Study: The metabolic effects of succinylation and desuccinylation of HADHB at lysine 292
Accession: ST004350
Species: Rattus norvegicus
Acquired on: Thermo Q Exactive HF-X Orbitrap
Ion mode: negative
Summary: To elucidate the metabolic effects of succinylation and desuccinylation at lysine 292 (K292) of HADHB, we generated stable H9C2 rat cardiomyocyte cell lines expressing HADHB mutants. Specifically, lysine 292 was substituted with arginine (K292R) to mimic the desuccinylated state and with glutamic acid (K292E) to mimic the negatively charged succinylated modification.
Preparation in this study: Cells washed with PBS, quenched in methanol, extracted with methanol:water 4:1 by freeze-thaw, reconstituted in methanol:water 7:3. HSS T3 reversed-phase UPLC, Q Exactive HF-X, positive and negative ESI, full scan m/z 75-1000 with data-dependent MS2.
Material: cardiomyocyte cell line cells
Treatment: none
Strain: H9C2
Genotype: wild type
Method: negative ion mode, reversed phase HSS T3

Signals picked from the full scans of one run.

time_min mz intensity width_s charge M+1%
2.25 243.0833 6.5e5 3 - -
2.25 136.9166 5.6e5 22 - -
2.26 142.0648 4.6e6 6 - -
2.26 554.1440 1.9e6 5 - -
2.26 227.1034 1.5e6 9 - -
2.26 216.9801 1.3e6 15 - -
2.26 265.0654 1.2e6 5 - -
2.26 411.1983 1.1e6 3 - -
2.26 224.1078 1.1e6 6 - -
2.26 442.9980 8.1e5 7 - -
2.26 206.1006 7.2e5 4 - -
2.26 130.0650 6.2e5 7 - -
2.26 157.0132 5.3e5 6 - -
2.27 492.1414 2.7e6 7 - -
2.27 174.0222 2.6e6 7 - -
2.27 660.2570 2.0e6 5 1 40
2.27 549.1093 1.5e6 4 - -
2.27 282.9659 1.4e6 5 - -
2.27 504.9447 1.3e6 13 - -
2.27 433.1792 1.2e6 5 - -
2.27 365.1354 1.2e6 4 - -
2.27 655.2232 1.1e6 3 - -
2.27 320.9958 9.0e5 6 - -
2.27 243.0616 8.5e5 23 - -
2.27 579.0244 7.5e5 31 - -
2.28 380.9977 2.6e6 7 - -
2.28 225.0636 2.4e6 11 - -
2.28 487.1104 2.2e6 4 - -
2.28 149.0267 1.4e6 12 - -
2.28 159.0918 1.4e6 7 - -
2.30 219.0761 2.0e6 6 - -
2.30 318.9982 1.1e6 14 - -
2.30 315.0960 1.1e6 7 - -
2.30 157.0767 1.1e6 7 - -
2.30 762.9898 6.4e5 4 - -
2.31 355.1260 1.4e6 13 - -
2.31 367.0872 1.3e6 5 - -
2.31 152.0342 9.6e5 33 - -
2.31 152.0012 8.9e5 7 - -
2.31 172.1414 6.8e5 18 - -
